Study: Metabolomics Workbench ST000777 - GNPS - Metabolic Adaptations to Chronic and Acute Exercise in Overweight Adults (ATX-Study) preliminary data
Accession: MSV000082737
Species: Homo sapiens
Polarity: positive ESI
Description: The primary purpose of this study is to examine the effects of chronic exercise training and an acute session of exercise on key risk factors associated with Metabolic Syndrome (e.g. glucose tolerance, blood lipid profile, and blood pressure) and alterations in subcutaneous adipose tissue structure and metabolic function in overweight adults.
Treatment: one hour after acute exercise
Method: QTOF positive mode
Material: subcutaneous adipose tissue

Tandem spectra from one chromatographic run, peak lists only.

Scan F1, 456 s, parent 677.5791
<pre>
59.062 12
579.532 100
604.507 2
677.576 64
</pre>

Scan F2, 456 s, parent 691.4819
<pre>
59.064 7
293.179 6
319.195 66
375.221 17
413.274 7
495.283 16
607.409 9
631.466 100
663.447 18
</pre>

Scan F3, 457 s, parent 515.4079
<pre>
55.023 2
88.111 3
329.215 11
515.412 100
</pre>

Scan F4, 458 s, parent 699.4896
<pre>
301.205 2
579.535 30
601.519 22
637.475 7
641.461 2
641.501 5
641.522 7
641.551 1
699.485 100
</pre>

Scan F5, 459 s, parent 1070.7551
<pre>
607.387 12
663.451 100
680.477 22
1070.756 13
</pre>

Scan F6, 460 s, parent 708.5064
<pre>
88.116 6
495.261 10
551.330 13
593.553 3
607.376 5
607.396 41
663.444 39
663.472 4
708.506 100
</pre>

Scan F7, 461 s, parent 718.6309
<pre>
100.113 18
184.074 7
185.074 1
319.195 4
320.200 5
321.210 3
322.220 1
375.223 1
376.231 1
429.358 1
603.533 3
657.473 1
658.474 13
718.632 100
</pre>

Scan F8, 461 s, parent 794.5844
<pre>
132.138 27
184.081 3
794.585 100
</pre>

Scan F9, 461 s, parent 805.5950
<pre>
143.120 8
143.153 48
237.080 19
413.267 38
414.264 29
414.282 6
415.264 22
641.495 25
728.490 8
743.455 9
745.510 8
769.491 15
769.530 18
805.594 100
</pre>

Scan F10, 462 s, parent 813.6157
<pre>
184.073 41
444.293 4
444.307 2
628.521 9
641.508 1
642.509 3
655.500 3
753.415 3
753.559 4
811.025 3
813.617 100
</pre>

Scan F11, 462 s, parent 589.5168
<pre>
88.116 2
307.302 9
450.424 14
450.450 22
516.474 45
571.542 6
589.516 100
</pre>

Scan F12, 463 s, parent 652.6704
<pre>
59.063 3
88.114 12
356.290 11
357.281 1
357.298 3
380.291 6
406.312 17
547.452 4
561.447 4
565.560 14
565.575 4
635.496 4
635.523 5
652.671 100
</pre>

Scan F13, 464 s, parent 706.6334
<pre>
88.076 6
88.113 30
100.114 16
184.072 3
315.112 4
319.190 1
413.270 3
431.362 1
436.248 6
565.531 3
565.548 1
629.538 4
646.476 4
706.630 100
</pre>

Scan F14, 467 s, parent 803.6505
<pre>
301.139 2
413.265 100
729.555 3
729.576 2
743.450 2
</pre>

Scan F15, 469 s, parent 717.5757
<pre>
59.064 2
184.073 16
319.190 1
489.360 1
576.487 1
602.516 1
610.251 1
657.493 1
699.552 1
700.405 2
717.572 100
</pre>

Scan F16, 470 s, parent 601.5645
<pre>
327.253 7
328.258 9
355.286 12
356.285 11
383.312 7
384.317 11
415.251 2
416.256 3
440.375 4
495.448 4
496.443 27
528.477 13
584.452 2
601.559 100
</pre>

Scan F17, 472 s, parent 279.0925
<pre>
54.992 10
98.976 100
128.062 5
149.024 31
158.998 54
159.033 72
201.045 45
205.084 7
219.047 15
219.059 5
219.090 27
279.091 68
</pre>

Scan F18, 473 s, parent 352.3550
<pre>
84.087 5
86.094 5
88.113 6
100.114 3
201.047 11
231.917 4
251.115 5
279.089 3
335.286 5
352.355 100
</pre>

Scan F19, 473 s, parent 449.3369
<pre>
59.063 30
389.122 8
449.340 100
</pre>

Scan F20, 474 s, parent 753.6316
<pre>
59.062 3
88.112 4
89.114 3
295.201 2
321.203 8
361.275 4
580.545 7
633.472 35
668.523 6
680.529 7
693.492 100
753.630 98
</pre>

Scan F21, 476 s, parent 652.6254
<pre>
263.236 10
353.268 17
355.283 83
379.284 16
381.297 62
407.316 79
409.329 19
435.350 18
463.378 36
465.389 12
491.413 27
519.441 27
547.472 100
575.502 14
</pre>

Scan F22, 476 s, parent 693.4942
<pre>
59.063 2
295.198 10
321.211 36
377.235 14
633.474 61
633.514 2
693.497 100
</pre>

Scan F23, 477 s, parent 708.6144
<pre>
100.114 15
114.086 5
336.184 51
384.206 11
392.206 8
408.305 8
428.287 5
430.316 5
607.388 4
607.418 4
620.483 12
648.446 86
663.476 7
708.611 100
</pre>

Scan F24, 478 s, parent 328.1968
<pre>
73.028 24
89.061 36
98.986 17
133.088 13
177.114 23
283.174 37
293.151 26
311.156 20
311.176 82
328.201 100
</pre>

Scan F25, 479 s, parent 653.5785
<pre>
353.267 11
354.274 10
355.284 40
356.289 42
380.288 10
381.299 23
382.304 26
407.316 36
408.317 50
410.336 13
436.345 13
520.450 14
547.474 18
548.474 100
</pre>

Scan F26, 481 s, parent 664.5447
<pre>
341.307 18
342.312 53
343.304 30
365.271 25
440.213 15
496.259 33
551.321 30
552.325 56
559.459 15
601.521 16
608.381 100
629.526 20
629.547 20
647.520 12
</pre>

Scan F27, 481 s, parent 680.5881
<pre>
407.328 2
439.206 5
495.263 26
551.329 26
607.388 31
663.456 100
663.540 3
680.583 71
</pre>

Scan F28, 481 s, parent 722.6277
<pre>
88.114 34
102.128 2
321.209 4
339.288 2
377.235 1
423.301 1
491.403 3
519.435 3
580.519 2
581.536 6
603.539 5
607.564 6
659.496 4
722.628 100
</pre>

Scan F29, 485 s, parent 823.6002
<pre>
225.112 1
543.374 1
549.491 1
599.497 1
640.598 18
659.505 1
719.434 1
741.523 1
745.459 1
763.467 1
764.592 35
765.516 1
821.029 1
823.606 100
</pre>

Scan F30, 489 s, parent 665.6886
<pre>
337.272 14
338.277 14
339.289 5
340.293 8
365.308 4
366.308 6
367.319 17
368.324 20
629.553 2
630.550 100
648.560 19
</pre>

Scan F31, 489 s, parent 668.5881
<pre>
370.306 2
379.284 1
409.326 1
478.396 1
517.450 2
563.503 2
633.551 4
668.585 100
</pre>

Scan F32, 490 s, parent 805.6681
<pre>
143.154 9
413.262 24
414.267 55
415.277 30
506.379 13
507.401 9
531.400 7
532.396 10
576.505 7
685.487 11
745.470 17
745.508 8
788.637 14
805.665 100
</pre>

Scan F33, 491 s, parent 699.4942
<pre>
88.112 1
579.532 11
601.516 15
601.539 2
699.491 100
</pre>

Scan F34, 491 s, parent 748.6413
<pre>
88.081 1
88.113 26
100.113 1
184.065 1
379.151 1
491.417 2
519.435 2
519.451 1
547.486 5
607.562 8
731.464 9
748.639 100
</pre>

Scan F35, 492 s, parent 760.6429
<pre>
74.097 1
100.113 9
184.074 31
330.152 1
575.497 6
760.635 100
</pre>

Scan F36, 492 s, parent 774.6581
<pre>
88.114 100
184.077 14
518.301 6
571.468 15
580.556 6
599.512 6
633.578 5
714.509 5
772.088 16
</pre>

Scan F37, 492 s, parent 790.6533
<pre>
184.074 7
245.224 1
491.369 12
493.390 13
517.393 5
519.398 1
575.507 6
601.518 11
605.549 6
730.408 1
755.607 1
773.606 1
773.635 2
790.646 100
</pre>

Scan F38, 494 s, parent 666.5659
<pre>
263.238 5
367.285 8
369.090 11
369.300 22
381.300 5
395.308 8
407.315 12
547.462 5
561.486 27
631.563 6
633.292 6
649.318 15
649.552 4
666.565 100
</pre>

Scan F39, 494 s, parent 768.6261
<pre>
184.072 5
495.366 6
497.393 6
523.403 4
530.427 5
530.446 6
579.530 23
579.557 8
627.534 5
683.519 5
683.547 6
710.545 7
719.575 5
768.635 100
</pre>

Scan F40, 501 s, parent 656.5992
<pre>
355.284 16
356.288 24
357.290 21
381.297 12
382.303 31
383.305 29
384.317 10
385.320 10
409.328 14
410.333 37
411.339 39
523.463 14
550.490 20
551.492 100
</pre>

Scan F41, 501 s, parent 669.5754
<pre>
59.064 14
279.108 1
279.133 1
370.299 2
669.572 100
</pre>

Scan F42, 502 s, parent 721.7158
<pre>
59.063 27
88.113 3
321.219 5
451.219 15
494.432 3
579.518 4
580.539 100
604.600 3
606.545 4
661.504 9
721.710 6
</pre>

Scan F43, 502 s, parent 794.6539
<pre>
404.250 25
477.386 25
493.390 35
494.389 68
495.387 57
495.400 26
503.401 37
521.386 100
575.495 63
575.510 26
577.523 70
603.524 37
759.638 24
759.664 35
</pre>

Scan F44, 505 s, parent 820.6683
<pre>
429.240 3
503.408 3
521.381 26
523.398 15
547.471 2
575.497 8
601.512 19
659.516 3
760.453 3
762.615 10
771.641 3
785.647 10
803.673 3
820.670 100
</pre>

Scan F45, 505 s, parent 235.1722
<pre>
57.069 4
57.077 3
86.098 16
114.954 8
175.008 5
179.106 10
198.916 3
217.115 11
235.172 100
</pre>

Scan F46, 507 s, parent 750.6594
<pre>
88.113 41
491.413 1
519.439 3
521.434 1
547.468 3
575.492 1
750.655 100
</pre>

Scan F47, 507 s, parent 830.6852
<pre>
184.075 12
509.403 11
513.382 13
519.445 11
531.400 25
533.411 22
533.433 21
601.510 7
601.531 19
613.475 36
771.003 8
812.433 8
813.689 16
830.677 100
</pre>

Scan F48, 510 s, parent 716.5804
<pre>
161.136 9
356.975 5
385.008 3
417.295 13
443.310 1
445.208 3
446.204 7
493.427 54
527.403 15
555.443 3
609.235 1
609.287 4
716.575 100
</pre>

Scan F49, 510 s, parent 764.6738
<pre>
100.114 3
102.129 36
184.074 5
579.534 100
764.669 92
</pre>

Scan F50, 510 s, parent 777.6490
<pre>
88.113 100
89.118 7
115.086 7
408.318 14
518.417 7
546.454 15
574.500 7
576.505 17
592.372 11
716.454 8
717.439 13
717.468 23
717.536 19
760.606 8
</pre>

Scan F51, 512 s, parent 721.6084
<pre>
59.063 14
451.219 9
469.314 1
579.528 1
580.537 16
580.568 1
719.310 1
721.606 100
</pre>

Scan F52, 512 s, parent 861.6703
<pre>
197.089 4
530.200 1
546.468 2
548.468 1
574.500 7
801.447 4
825.480 3
826.675 2
826.703 12
861.671 100
</pre>

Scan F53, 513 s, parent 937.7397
<pre>
59.068 2
578.522 2
859.553 1
934.760 2
937.735 100
</pre>

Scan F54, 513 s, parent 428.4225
<pre>
73.030 13
88.113 18
102.127 24
121.064 15
147.075 7
165.091 17
177.108 6
209.121 9
271.154 100
277.208 5
299.147 35
383.263 4
383.284 6
411.262 10
</pre>

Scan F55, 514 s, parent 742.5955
<pre>
161.136 6
164.009 2
184.071 2
445.326 12
445.350 2
499.379 2
519.437 54
525.393 15
527.406 3
601.534 2
699.493 3
707.525 3
711.549 2
742.594 100
</pre>

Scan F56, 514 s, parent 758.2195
<pre>
147.066 2
207.032 2
221.084 3
281.051 19
324.983 1
326.964 2
341.018 8
355.072 5
415.038 5
429.088 8
503.107 12
711.666 1
741.194 1
758.219 100
</pre>

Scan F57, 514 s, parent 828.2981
<pre>
88.113 25
184.073 1
495.396 3
712.538 2
768.567 3
828.296 100
</pre>

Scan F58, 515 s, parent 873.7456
<pre>
59.063 61
523.391 22
574.485 28
575.463 23
576.459 67
576.497 53
600.507 29
601.504 23
712.546 42
786.594 100
813.458 41
813.593 27
838.705 83
856.666 56
</pre>

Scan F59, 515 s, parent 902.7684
<pre>
88.113 16
293.211 39
575.502 79
601.515 18
603.439 18
603.468 46
603.536 87
605.476 43
605.501 12
629.477 100
631.487 37
867.696 20
867.723 24
885.723 43
</pre>

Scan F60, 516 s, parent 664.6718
<pre>
59.067 15
429.328 13
440.217 13
496.281 12
552.335 59
559.379 15
577.441 15
606.602 19
608.397 66
629.533 100
646.551 16
646.622 18
647.548 53
647.665 39
</pre>

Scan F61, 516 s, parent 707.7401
<pre>
263.239 3
384.319 4
407.314 41
408.319 57
409.331 37
410.334 52
411.347 5
412.351 6
433.333 8
434.335 12
574.491 12
601.517 10
602.521 100
690.570 24
</pre>

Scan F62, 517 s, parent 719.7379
<pre>
88.113 28
184.075 4
185.079 4
266.289 2
463.322 2
495.458 4
496.443 6
602.518 4
604.545 9
618.601 2
632.627 8
632.644 5
661.560 2
719.737 100
</pre>

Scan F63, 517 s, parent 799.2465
<pre>
59.065 4
149.025 4
391.283 25
392.293 11
497.397 14
498.391 14
499.379 7
499.398 10
524.393 13
525.411 16
578.514 15
579.504 11
614.834 9
799.247 100
</pre>

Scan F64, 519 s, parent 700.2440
<pre>
147.063 5
221.082 11
223.083 2
281.062 6
295.104 3
297.102 7
370.121 2
371.124 15
397.332 3
579.536 19
580.535 3
601.502 6
602.521 16
700.246 100
</pre>

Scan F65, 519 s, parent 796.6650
<pre>
491.372 3
497.380 25
523.402 39
525.412 2
530.428 3
551.492 2
558.457 3
577.518 26
579.526 3
711.549 10
738.580 4
745.485 1
747.616 4
796.671 100
</pre>

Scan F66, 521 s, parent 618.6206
<pre>
88.114 14
228.272 14
250.251 43
264.254 20
264.270 74
282.281 25
600.613 100
</pre>

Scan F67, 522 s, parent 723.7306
<pre>
59.063 100
88.113 8
445.337 5
551.331 4
582.554 6
608.561 38
663.453 10
673.588 6
</pre>

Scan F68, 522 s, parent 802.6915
<pre>
88.113 99
184.077 38
311.255 18
445.202 18
491.406 44
493.418 28
573.488 57
599.500 100
599.530 25
601.512 57
715.456 48
749.474 27
785.603 19
785.630 43
</pre>

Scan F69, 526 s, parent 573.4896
<pre>
59.065 2
573.488 100
</pre>

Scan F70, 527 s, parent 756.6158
<pre>
293.224 3
311.243 3
411.344 24
455.309 3
455.323 5
461.364 3
483.363 3
551.504 2
573.485 10
623.497 3
687.526 3
687.559 2
739.597 8
756.609 100
</pre>

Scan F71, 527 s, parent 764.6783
<pre>
100.113 12
102.129 2
184.074 2
579.532 100
764.671 73
</pre>

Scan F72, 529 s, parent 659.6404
<pre>
123.115 1
357.289 1
384.315 2
384.330 1
385.305 4
385.336 1
386.322 2
389.300 1
520.509 2
553.503 1
554.509 4
586.552 11
641.567 1
659.641 100
</pre>

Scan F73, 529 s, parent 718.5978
<pre>
161.131 5
184.071 6
417.333 2
445.327 12
473.360 17
495.441 68
501.376 2
501.395 12
603.531 4
713.543 2
718.592 100
</pre>

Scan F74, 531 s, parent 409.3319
<pre>
57.079 1
125.123 4
149.016 3
149.030 10
150.026 9
280.168 7
392.285 14
409.327 100
</pre>

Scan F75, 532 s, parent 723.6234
<pre>
59.063 11
88.113 1
409.355 3
426.380 2
464.376 2
582.540 2
608.547 2
663.432 2
663.453 3
663.555 1
706.484 3
706.508 3
706.610 1
723.627 100
</pre>

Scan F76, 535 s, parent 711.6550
<pre>
409.327 29
410.335 74
411.338 100
412.345 90
413.353 37
414.355 24
436.350 33
437.352 51
438.356 38
576.504 17
577.508 37
578.512 77
605.543 37
606.542 99
</pre>

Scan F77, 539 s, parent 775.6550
<pre>
59.062 9
192.966 3
445.200 14
473.339 3
495.351 3
547.375 6
569.446 5
715.453 77
715.523 2
775.650 100
</pre>

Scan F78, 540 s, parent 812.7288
<pre>
495.447 11
515.411 14
517.417 12
521.455 71
523.471 100
538.457 12
539.452 10
549.487 40
551.498 13
577.503 9
599.496 16
601.507 15
777.709 13
795.690 49
</pre>

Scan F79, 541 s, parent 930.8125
<pre>
88.113 4
293.211 11
601.520 7
603.531 32
613.485 8
615.493 5
629.480 5
631.491 100
633.508 4
877.719 2
879.748 9
895.730 13
912.767 4
913.741 11
</pre>

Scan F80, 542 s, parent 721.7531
<pre>
88.113 23
408.334 4
423.345 8
423.376 6
424.358 8
451.217 12
538.486 13
579.516 6
579.537 10
580.539 100
616.542 7
686.604 24
686.629 6
721.757 92
</pre>

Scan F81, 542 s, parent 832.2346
<pre>
88.114 5
221.086 6
266.998 5
281.053 11
341.015 7
355.070 24
400.974 4
415.032 4
429.089 4
503.106 6
600.497 5
602.530 4
814.656 4
832.238 100
</pre>

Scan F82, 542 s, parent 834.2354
<pre>
223.077 5
281.050 4
341.005 4
355.057 7
355.083 4
356.067 6
357.064 12
521.459 8
537.444 4
561.444 4
617.504 7
817.662 5
817.689 6
834.232 100
</pre>

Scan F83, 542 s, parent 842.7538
<pre>
88.113 23
100.113 100
102.127 16
522.468 28
541.465 49
552.510 21
558.444 19
558.476 21
559.462 47
574.502 17
575.484 23
601.521 26
825.712 91
825.735 55
</pre>

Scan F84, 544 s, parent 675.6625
<pre>
360.352 19
640.629 100
658.642 2
675.670 10
</pre>

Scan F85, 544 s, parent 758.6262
<pre>
184.074 19
281.057 4
485.360 15
487.377 6
499.378 2
535.478 31
547.482 2
575.502 39
577.515 10
689.563 1
741.602 14
758.627 100
</pre>

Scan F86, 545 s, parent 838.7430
<pre>
521.453 16
523.471 23
547.472 23
549.486 46
551.501 10
565.474 9
575.500 18
577.519 7
593.509 6
761.506 8
778.589 25
803.712 8
821.711 9
838.737 100
</pre>

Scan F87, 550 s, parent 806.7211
<pre>
88.114 28
519.436 1
521.454 1
523.473 1
547.471 20
549.489 2
575.501 38
577.516 3
603.535 3
702.613 2
789.646 1
806.713 100
</pre>

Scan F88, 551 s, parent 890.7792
<pre>
573.486 28
575.501 36
577.514 10
590.486 3
591.494 7
593.507 5
599.500 28
601.516 28
603.532 6
617.503 6
837.730 5
855.741 100
873.747 16
890.774 83
</pre>

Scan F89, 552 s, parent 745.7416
<pre>
88.075 2
88.113 75
184.075 2
523.485 3
545.460 2
573.493 3
604.543 3
745.744 100
</pre>

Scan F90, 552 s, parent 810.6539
<pre>
465.396 32
495.445 26
513.390 11
513.415 11
519.437 11
523.468 56
525.393 16
537.445 100
565.482 45
587.494 32
593.499 14
599.492 12
623.506 14
793.602 12
</pre>

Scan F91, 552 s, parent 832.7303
<pre>
88.114 12
355.066 3
533.423 2
547.458 2
547.468 2
549.465 4
573.492 16
575.505 14
601.518 38
603.527 8
772.586 6
815.635 2
815.673 3
832.722 100
</pre>
